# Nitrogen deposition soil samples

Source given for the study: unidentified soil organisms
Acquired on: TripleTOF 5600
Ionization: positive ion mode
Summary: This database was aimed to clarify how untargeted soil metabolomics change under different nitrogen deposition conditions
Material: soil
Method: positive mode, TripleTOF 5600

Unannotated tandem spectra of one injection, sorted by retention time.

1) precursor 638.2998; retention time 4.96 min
- above 20% of base peak: 621.280, 155.069, 638.293, 69.035, 345.156, 517.213, 449.207, 241.109, 431.187, 259.122
- 5-20%: 535.217, 173.081, 363.174, 535.253, 413.186, 277.125, 277.138, 143.102, 87.043
- below 5%: 241.121

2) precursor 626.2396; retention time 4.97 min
- above 20% of base peak: 626.234, 351.084, 121.064
- 5-20%: 323.093, 506.183, 585.273, 307.097, 308.073, 325.108, 488.159, 295.095
- below 5%: 591.340, 567.252, 122.068, 462.191, 506.162, 541.292, 506.215, 369.092, 319.069, 149.098, 93.069, 573.303, 193.054, 177.058, 585.292

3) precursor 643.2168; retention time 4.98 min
- above 20% of base peak: 121.065
- 5-20%: 487.138, 367.137, 602.255, 453.169, 195.062
- below 5%: 281.102, 349.074, 93.072, 349.059, 471.203, 367.086, 625.236

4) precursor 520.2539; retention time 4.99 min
- above 20% of base peak: 351.122, 193.085, 161.056, 485.293, 163.112, 282.058, 119.081, 520.260, 439.327, 219.134, 163.083
- 5-20%: 46.071

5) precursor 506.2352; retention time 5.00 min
- above 20% of base peak: 207.064, 179.069, 369.134, 489.315, 337.108, 453.324, 134.103
- 5-20%: 148.051, 135.079
- below 5%: 107.086

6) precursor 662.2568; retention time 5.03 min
- above 20% of base peak: 121.065, 662.257
- 5-20%: 489.132, 351.213, 135.087, 433.170, 175.108
- below 5%: 103.054, 177.051, 77.039, 645.196, 645.228, 507.172

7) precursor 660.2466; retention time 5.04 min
- above 20% of base peak: 121.064, 487.138, 323.098
- 5-20%: 625.185, 625.233, 91.051, 93.070, 625.202, 254.098, 487.154
- below 5%: 287.167

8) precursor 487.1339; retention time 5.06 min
- above 20% of base peak: 397.151, 441.142, 397.131, 349.115
- 5-20%: 339.113, 441.122, 409.266, 451.313
- below 5%: 206.079

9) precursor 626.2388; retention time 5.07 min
- above 20% of base peak: 626.241, 121.064, 489.141, 369.093, 489.159
- 5-20%: 446.135, 351.094, 199.181, 193.053, 93.067, 489.184, 347.200, 149.060, 219.120, 91.055
- below 5%: 178.127, 164.072, 326.076, 325.110, 251.148, 177.051, 488.182

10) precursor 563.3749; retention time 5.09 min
- above 20% of base peak: 563.372, 84.083
- 5-20%: 72.082

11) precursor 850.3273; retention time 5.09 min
- above 20% of base peak: 313.103, 209.082, 177.052, 191.071, 251.095, 503.171
- 5-20%: 397.132, 850.324, 411.149, 379.115, 471.151
- below 5%: 335.118, 145.061, 121.062, 193.090, 399.142, 397.116

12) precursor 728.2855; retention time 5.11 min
- above 20% of base peak: 351.124, 411.141, 379.121, 319.101, 651.235
- 5-20%: 321.109, 399.311, 399.341, 379.110, 351.247, 177.050, 323.123, 135.081, 199.068, 177.062, 291.106, 417.328, 711.446
- below 5%: 105.070, 369.273

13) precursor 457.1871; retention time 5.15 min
- above 20% of base peak: 337.103, 355.115, 295.108, 203.077, 309.115, 439.237, 213.056, 251.088, 137.060, 201.056, 95.088
- 5-20%: 323.099, 277.075, 277.089, 249.097, 234.069, 125.060, 121.064, 151.044, 249.113, 231.061, 185.127, 439.254, 105.073, 323.085, 229.142, 213.050, 212.166

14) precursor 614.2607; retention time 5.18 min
- above 20% of base peak: 121.064, 251.090
- 5-20%: 209.081, 367.101, 351.123, 505.194, 228.193, 505.176, 223.093, 427.133, 473.151, 385.134, 103.052, 473.177, 105.073, 231.066
- below 5%: 93.071, 191.072, 252.109, 91.055, 223.103

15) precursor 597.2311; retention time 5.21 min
- above 20% of base peak: 121.064, 223.098, 209.079
- 5-20%: 251.090, 562.249, 505.165, 473.162, 163.075, 269.094, 193.090, 85.064, 191.068, 561.338
- below 5%: 231.064

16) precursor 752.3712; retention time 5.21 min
- above 20% of base peak: 752.370
- 5-20%: 345.158, 431.197, 241.109, 155.072
- below 5%: 457.258, 707.288, 621.282, 173.081, 69.035, 283.162

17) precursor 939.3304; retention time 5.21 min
- above 20% of base peak: 635.195, 121.065
- 5-20%: 939.343, 727.249, 939.328, 801.284, 631.196, 511.130, 773.287
- below 5%: 241.122, 663.187

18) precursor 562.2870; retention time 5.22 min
- above 20% of base peak: 545.254, 545.276, 173.081, 345.156, 155.070
- 5-20%: 111.045, 545.229, 83.050, 129.053, 217.103, 217.119
- below 5%: 201.110

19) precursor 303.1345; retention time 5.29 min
- above 20% of base peak: 303.135, 151.060, 124.075, 150.054
- 5-20%: 95.051, 136.040, 107.048, 230.086, 77.037
- below 5%: 138.059, 122.034, 166.084, 93.057, 79.059

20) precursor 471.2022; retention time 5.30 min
- above 20% of base peak: 351.123, 337.111, 319.095, 167.072, 287.066, 305.088, 369.134, 231.085, 320.115
- 5-20%: 291.095, 276.085, 259.081, 119.050, 177.056, 277.088, 351.091, 203.107, 249.093, 217.085, 205.066, 289.078, 259.093, 234.069, 215.056, 215.072, 185.133, 353.143, 135.080, 273.082
- below 5%: 80.048, 163.040, 147.120, 145.100, 131.045, 453.187, 435.178

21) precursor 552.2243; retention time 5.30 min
- above 20% of base peak: 121.065, 475.180
- 5-20%: 337.115, 457.144, 499.318, 91.052
- below 5%: 535.205, 535.350, 277.078

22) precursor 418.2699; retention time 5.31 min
- above 20% of base peak: 401.219, 201.112, 129.055, 111.044, 109.100, 229.143, 383.236, 101.062, 383.257
- 5-20%: 201.129, 329.161, 255.157, 401.202, 55.059, 111.052, 79.055
- below 5%: 67.059

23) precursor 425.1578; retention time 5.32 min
- above 20% of base peak: 425.155
- 5-20%: 323.136

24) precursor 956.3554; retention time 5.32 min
- above 20% of base peak: 635.185, 801.261, 121.065, 681.203, 939.302, 801.231, 755.223
- 5-20%: 241.120, 419.067, 543.133, 497.119, 939.339
- below 5%: 801.292

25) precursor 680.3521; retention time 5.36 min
- above 20% of base peak: 680.344
- 5-20%: 155.072, 294.244, 177.054, 412.206, 308.224, 121.064
- below 5%: 69.031, 237.075, 99.044, 147.118, 336.244, 263.093, 249.159

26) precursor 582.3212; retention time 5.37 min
- above 20% of base peak: 427.119, 582.328, 547.155, 294.245
- 5-20%: 445.123, 385.101, 311.099, 133.099, 107.084, 195.099
- below 5%: 81.070

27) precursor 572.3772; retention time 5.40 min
- above 20% of base peak: 555.344, 86.096, 245.118, 185.127, 555.858, 72.083
- 5-20%: 158.094, 556.328, 490.292, 213.155, 499.314, 185.168
- below 5%: 115.083, 113.075

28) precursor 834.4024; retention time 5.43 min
- above 20% of base peak: 387.178, 448.223, 105.069
- 5-20%: 404.200, 267.123, 425.139, 263.091, 121.064, 448.237, 388.179
- below 5%: 98.976, 147.073

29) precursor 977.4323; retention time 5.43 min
- above 20% of base peak: 489.225, 591.249, 398.157, 105.070, 338.137, 591.748
- 5-20%: 795.342, 784.325, 369.181, 399.136, 634.211, 278.106, 591.310, 218.080, 158.051, 591.770, 398.185, 591.326, 249.119, 387.181
- below 5%: 119.050, 249.104, 784.800, 591.173

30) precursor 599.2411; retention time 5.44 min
- above 20% of base peak: 406.152, 286.097, 346.125, 226.067, 105.070, 166.039, 406.654
- 5-20%: 425.131, 305.074, 377.096, 257.034, 124.991, 497.160, 185.012, 498.146, 144.024, 393.093, 245.042
- below 5%: 497.132, 195.121, 213.064, 539.169, 485.162, 98.974, 162.040, 186.015, 509.160, 158.048

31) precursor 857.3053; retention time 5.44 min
- above 20% of base peak: 471.135, 409.162
- 5-20%: 811.296, 425.127

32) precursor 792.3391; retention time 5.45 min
- above 20% of base peak: 388.183, 389.186, 387.179, 105.070, 405.210
- 5-20%: 406.213, 106.073, 121.065, 404.207, 267.123, 268.125, 406.153
- below 5%: 147.065, 346.124, 122.068, 269.127, 286.095

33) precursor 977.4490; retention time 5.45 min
- above 20% of base peak: 398.167, 591.255, 489.237, 784.334, 105.071, 591.282, 591.742, 795.354, 591.772, 218.075, 278.108, 574.334, 489.215, 784.862
- 5-20%: 398.670, 388.174, 338.653, 338.134, 409.158, 591.234, 414.209, 369.169, 158.056, 121.065, 591.215, 591.358, 489.265

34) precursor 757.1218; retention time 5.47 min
- above 20% of base peak: 675.170, 199.073, 296.104, 314.111, 693.197, 757.127, 409.151, 693.178, 675.194, 232.098, 314.129, 413.174, 409.176
- 5-20%: 495.124, 298.124, 413.162
- below 5%: 105.067

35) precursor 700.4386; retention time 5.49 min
- above 20% of base peak: 296.257, 279.233, 278.247
- 5-20%: 105.070, 261.221, 387.180, 314.267, 121.067, 243.211
- below 5%: 267.123, 388.182

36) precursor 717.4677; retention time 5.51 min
- above 20% of base peak: 387.180, 105.070, 296.259, 388.184, 405.204, 267.123
- 5-20%: 404.206, 699.421, 278.254, 121.064, 331.187, 279.228, 409.161, 389.182, 268.133, 268.122
- below 5%: 281.101, 314.272, 699.370, 331.218, 93.071, 469.197, 147.064

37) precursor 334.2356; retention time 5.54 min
- above 20% of base peak: 334.238, 281.048
- 5-20%: 98.982, 207.022, 207.042
- below 5%: 100.110

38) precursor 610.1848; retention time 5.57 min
- above 20% of base peak: 355.067, 266.990, 610.181, 281.052
- 5-20%: 326.971, 221.079, 400.987, 73.048, 281.168
- below 5%: 221.089

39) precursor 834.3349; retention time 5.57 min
- above 20% of base peak: 251.090, 121.065, 209.081, 353.102
- 5-20%: 385.122, 509.251, 191.072
- below 5%: 443.170

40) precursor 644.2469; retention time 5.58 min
- above 20% of base peak: 121.065
- 5-20%: 489.162, 627.219, 351.090
- below 5%: 91.056
